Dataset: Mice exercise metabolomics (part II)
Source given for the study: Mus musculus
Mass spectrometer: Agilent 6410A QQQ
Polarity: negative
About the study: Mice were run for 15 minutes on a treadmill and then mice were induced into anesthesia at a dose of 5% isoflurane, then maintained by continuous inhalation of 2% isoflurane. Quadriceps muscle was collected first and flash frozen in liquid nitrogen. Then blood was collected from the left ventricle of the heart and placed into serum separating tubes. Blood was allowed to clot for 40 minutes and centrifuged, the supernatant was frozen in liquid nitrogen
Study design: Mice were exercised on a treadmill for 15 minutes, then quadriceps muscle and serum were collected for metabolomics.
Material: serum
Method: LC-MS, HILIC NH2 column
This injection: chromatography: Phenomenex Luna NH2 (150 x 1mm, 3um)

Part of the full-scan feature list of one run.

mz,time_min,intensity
193.055,0.58,2.9e3
249.041,1.03,7.1e3
232.926,1.07,7.0e3
208.073,1.25,2.7e3
176.047,1.28,3.4e3
599.529,1.60,4.0e3
571.498,1.62,3.1e3
336.329,1.63,9.9e3
242.178,1.63,9.2e3
426.361,1.63,5.5e3
396.350,1.63,2.3e3
417.324,1.65,8.6e3
157.125,1.65,6.7e3
402.316,1.65,4.8e3
59.016,1.65,4.7e3
393.279,1.65,4.2e3
389.292,1.67,2.9e3
193.056,1.75,3.3e3
339.039,1.77,3.8e3
176.051,1.77,3.7e3
388.136,1.77,3.5e3
208.077,1.77,2.4e3
247.046,1.80,3.3e4
274.056,1.80,6.5e3
345.094,1.80,6.0e3
331.111,1.80,3.7e3
339.037,1.80,3.5e3
347.096,1.80,2.8e3
325.025,1.82,6.4e3
141.021,1.82,2.7e3
330.084,1.82,2.6e3
208.938,1.85,1.1e4
286.916,1.85,4.2e3
470.259,1.85,2.7e3
503.277,1.85,2.5e3
162.843,1.87,3.3e3
621.322,1.88,2.9e3
395.277,1.88,2.5e3
571.499,1.90,9.0e3
197.811,1.90,6.6e3
195.816,1.90,5.0e3
573.498,1.90,3.6e3
160.846,1.90,2.8e3
487.287,1.93,3.5e3
572.502,1.95,3.1e3
599.530,1.97,1.4e4
393.279,1.98,5.4e3
396.348,2.00,2.4e3
242.176,2.02,9.1e3
417.323,2.02,7.8e3
402.316,2.02,6.3e3
426.360,2.02,5.6e3
627.561,2.02,5.4e3
366.339,2.02,3.2e3
372.306,2.02,2.6e3
389.292,2.02,2.6e3
563.554,2.02,2.5e3
336.329,2.03,3.2e4
255.237,2.03,8.7e3
242.179,2.03,8.2e3
157.124,2.03,7.8e3
59.016,2.03,6.0e3
195.812,2.13,4.9e3
197.808,2.15,5.6e3
199.807,2.17,3.0e3
160.842,2.17,2.3e3
115.077,2.35,2.6e3
134.895,2.43,6.2e3
330.919,2.43,2.6e3
955.972,2.48,5.8e4
996.012,2.48,2.1e4
978.978,2.48,1.2e4
966.999,2.48,5.6e3
271.158,2.48,3.8e3
143.108,2.48,3.0e3
1033.988,2.48,2.5e3
235.182,2.50,1.0e4
393.096,2.50,2.9e3
233.155,2.52,1.8e4
263.057,2.67,2.4e3
411.108,2.77,3.4e3
261.058,2.82,5.9e3
263.055,2.85,2.8e3
208.072,2.93,2.8e3
258.922,3.02,3.4e3
421.226,3.07,7.3e3
265.148,3.33,4.1e3
325.185,3.37,4.9e3
311.169,3.47,4.4e3
248.973,3.52,8.9e3
311.296,3.58,7.1e3
134.048,3.58,4.2e3
246.048,3.62,3.5e3
285.102,3.65,5.3e3
119.035,3.72,7.4e3
245.044,3.73,3.7e4
209.068,3.75,6.5e3
379.253,3.75,4.5e3
283.265,3.77,3.6e5
176.046,3.78,3.3e3
247.042,3.87,2.9e4
241.074,3.87,5.6e3
269.249,3.88,5.6e3
313.041,3.92,3.1e3
251.096,3.93,3.3e3
255.234,4.02,1.7e5
351.222,4.03,2.5e3
417.074,4.12,2.3e3
241.218,4.18,3.4e3
193.055,4.22,3.5e3
227.203,4.35,9.1e3
207.070,4.37,1.7e4
313.218,4.40,7.9e3
208.071,4.43,2.9e3
303.234,4.55,4.4e3
301.218,4.58,2.7e3
299.203,4.73,1.2e4
199.172,4.80,3.2e3
274.053,5.02,2.3e3
181.015,5.12,2.6e3
249.038,5.13,8.3e3
232.926,5.23,4.6e3
274.054,5.23,2.7e3
175.044,5.42,2.2e4
193.054,5.42,3.0e3
208.936,5.43,9.6e3
258.929,5.53,3.0e3
283.272,5.57,3.9e3
157.132,5.57,3.0e3
955.972,5.63,2.6e4
258.923,5.70,3.5e3
208.074,5.72,2.6e3
154.949,5.83,2.8e3
966.999,5.87,2.8e3
176.047,5.87,2.7e3
283.266,5.93,4.2e3
255.235,5.97,8.6e3
154.947,5.97,2.4e3
208.073,6.02,2.8e3
157.125,6.05,6.7e3
263.056,6.07,2.5e3
154.947,6.42,2.4e3
143.109,6.48,1.0e4
157.127,6.68,3.4e3
258.923,6.75,3.0e3
193.056,6.80,3.5e3
129.093,6.88,2.6e3
285.102,6.98,5.2e3
175.045,7.00,2.3e4
207.071,7.13,1.7e4
115.078,7.27,6.3e3
176.047,7.27,2.9e3
154.949,7.28,3.1e3
283.266,7.42,4.2e3
242.178,7.48,1.2e4
391.286,7.60,2.6e3
248.048,7.97,2.5e3
121.031,8.15,4.7e3
258.924,8.55,2.7e3
258.925,9.10,2.6e3
248.974,9.27,7.9e3
980.017,9.33,7.0e4
247.043,9.40,2.4e4
249.039,9.42,1.0e4
258.922,9.42,3.8e3
274.054,9.42,3.6e3
261.058,9.43,5.8e3
330.920,9.43,2.9e3
263.056,9.43,2.8e3
312.910,9.43,2.4e3
248.045,9.45,3.2e3
210.933,9.52,5.2e3
325.023,9.58,2.6e3
248.045,9.80,3.3e3
325.022,9.95,2.5e3
345.091,10.25,2.8e3
157.125,10.43,2.4e3
981.019,10.47,1.6e4
154.948,10.53,2.8e3
59.016,10.85,3.7e3
141.018,11.00,9.6e3
345.090,11.92,2.7e3
248.046,11.97,2.5e3
274.056,12.07,3.2e3
199.806,12.08,3.0e3
274.053,12.10,3.6e3
250.983,12.28,2.5e3
274.055,12.35,2.8e3
134.895,12.43,3.5e3
248.045,12.52,2.5e3
345.091,12.53,2.5e3
197.809,12.57,6.1e3
162.841,12.85,3.4e3
234.923,13.00,2.8e3
160.844,13.07,3.6e3
258.922,13.07,2.4e3
195.812,13.13,4.8e3
325.021,13.17,3.9e3
487.285,13.30,2.5e3
210.933,13.38,8.8e3
258.923,13.38,2.6e3
286.913,13.43,1.3e4
172.959,13.43,8.4e3
234.924,13.45,3.9e3
233.926,13.48,2.9e3
194.909,13.58,2.7e3
662.103,13.60,2.7e4
576.032,13.60,8.0e3
720.061,13.60,6.5e3
698.079,13.60,4.4e3
540.056,13.62,7.1e4
234.924,13.77,3.8e3
364.891,13.80,2.4e3
283.267,13.88,2.7e3
209.938,14.02,2.4e3
233.927,14.05,3.3e3
208.936,14.06,1.9e4
194.908,14.08,2.5e3
287.914,14.13,2.4e3
286.914,14.15,1.5e4
197.810,14.15,5.7e3
210.935,14.16,8.7e3
172.960,14.18,8.6e3
209.936,14.20,2.4e3
288.911,14.21,7.5e3
154.949,14.21,3.8e3
364.891,14.23,2.7e3
288.911,14.38,7.2e3
134.896,14.38,2.8e3
234.924,14.40,3.5e3
258.922,14.40,3.0e3
195.815,14.45,4.7e3
982.014,14.45,3.3e3
199.808,14.45,2.8e3
247.046,14.46,6.6e3
287.916,14.51,2.5e3
209.939,14.51,2.3e3
248.976,14.55,4.7e3
288.913,14.56,7.8e3
292.895,14.56,2.4e3
325.022,14.60,2.5e3
255.237,14.61,5.3e3
255.236,14.70,5.4e3
287.913,14.81,2.8e3
247.045,14.83,6.5e3
234.926,14.85,3.9e3
197.811,14.86,5.7e3
364.892,14.93,3.2e3
258.925,14.93,3.0e3
195.814,14.95,4.5e3
287.916,14.95,2.9e3
310.906,14.95,2.4e3
233.928,14.96,3.9e3
162.843,14.98,3.4e3
487.287,15.00,2.9e3
172.966,15.03,8.6e3
194.912,15.03,2.6e3
160.846,15.05,3.9e3
210.940,15.06,8.8e3
207.077,15.06,5.1e3
233.932,15.06,3.7e3
234.930,15.06,3.2e3
249.043,15.06,3.1e3
288.917,15.13,8.0e3
312.911,15.18,2.7e3
286.915,15.25,1.7e4
255.240,15.28,4.9e3
258.927,15.28,3.3e3
209.937,15.30,2.4e3
208.938,15.33,2.1e4
210.936,15.35,9.3e3
233.927,15.38,3.9e3
232.928,15.40,2.3e4
248.975,15.40,5.3e3
249.039,15.40,3.1e3
287.914,15.40,2.6e3
292.894,15.41,3.0e3
336.903,15.41,2.8e3
287.918,15.43,2.8e3
233.929,15.46,3.8e3
207.076,15.60,5.7e3
288.912,15.70,7.8e3
336.900,15.71,2.9e3
175.047,15.73,1.0e4
283.267,15.75,2.5e3
255.236,15.80,5.2e3
134.896,15.80,3.6e3
172.961,15.81,1.1e4
197.813,15.88,3.6e3
207.072,15.95,5.9e3
258.926,15.95,3.5e3
288.972,15.95,3.1e3
487.290,15.98,2.6e3
154.951,16.00,5.1e3
238.988,16.06,3.1e3
247.052,16.08,4.4e3
207.079,16.11,5.6e3
117.029,16.15,1.1e4
318.989,16.15,2.8e3
134.904,16.15,2.8e3
133.024,16.16,8.7e4
137.038,16.16,5.6e4
115.014,16.16,2.0e4
119.029,16.16,1.2e4
236.999,16.16,7.1e3
314.975,16.16,4.8e3
71.023,16.16,3.7e3
74.034,16.16,2.7e3
119.036,16.18,1.4e4
160.852,16.20,2.5e3
542.078,16.23,5.2e3
197.818,16.23,3.8e3
210.942,16.25,5.1e3
195.821,16.25,2.8e3
288.921,16.26,3.9e3
326.965,16.31,8.5e3
248.984,16.31,5.3e3
197.812,16.33,3.2e3
119.033,16.33,3.0e3
343.029,16.35,2.3e3
265.047,16.36,2.0e4
154.965,16.36,6.7e3
249.041,16.36,2.5e3
259.027,16.38,3.4e4
194.911,16.38,3.8e3
207.022,16.38,3.1e3
197.816,16.38,2.8e3
289.038,16.40,3.2e4
806.133,16.40,5.6e3
391.576,16.40,3.3e3
414.982,16.40,2.6e3
784.153,16.41,7.3e4
252.920,16.45,6.2e3
207.073,16.50,5.9e3
288.953,16.51,2.1e4
198.960,16.51,4.7e3
366.930,16.53,8.4e3
270.942,16.55,2.8e3
312.911,16.61,2.9e3
255.237,16.66,5.4e3
346.059,16.75,7.5e4
361.077,16.75,3.9e4
360.076,16.75,5.5e3
404.017,16.75,3.1e3
502.013,16.75,3.1e3
424.036,16.75,2.5e3
121.033,16.81,3.8e3
248.976,16.81,3.7e3
165.025,16.83,4.0e3
248.977,16.88,3.3e3
287.920,16.88,2.4e3
195.815,16.90,2.6e3
257.822,16.90,2.4e3
233.927,16.91,3.3e3
233.929,16.93,3.6e3
208.938,16.95,2.0e4
234.926,16.98,3.7e3
255.828,16.98,2.4e3
154.955,17.00,6.2e3
255.239,17.06,3.8e3
312.915,17.06,2.7e3
209.938,17.06,2.6e3
255.825,17.11,2.5e3
257.822,17.18,2.3e3
172.961,17.20,1.3e4
255.236,17.20,4.7e3
247.046,17.21,5.5e3
175.047,17.25,1.0e4
154.951,17.25,6.6e3
287.914,17.28,2.9e3
195.814,17.30,2.7e3
364.892,17.35,3.7e3
292.893,17.36,3.1e3
982.014,17.38,3.4e3
160.845,17.38,2.6e3
208.937,17.45,2.1e4
136.940,17.45,2.6e3
175.046,17.46,9.9e3
209.936,17.46,2.4e3
195.817,17.50,2.8e3
233.931,17.51,3.8e3
134.898,17.58,5.1e3
272.888,17.58,4.8e3
194.910,17.60,1.1e4
362.054,17.65,5.1e4
384.036,17.65,2.4e3
336.902,17.75,4.1e3
210.936,17.78,9.9e3
288.914,17.80,8.1e3
195.815,17.80,2.4e3
283.267,17.80,2.4e3
233.928,17.81,4.8e3
364.893,17.81,3.5e3
232.928,17.85,2.6e4
287.915,17.85,3.3e3
257.822,17.85,2.5e3
248.976,17.96,2.6e3
310.906,17.98,2.9e3
197.811,18.01,2.8e3
208.939,18.08,2.2e4
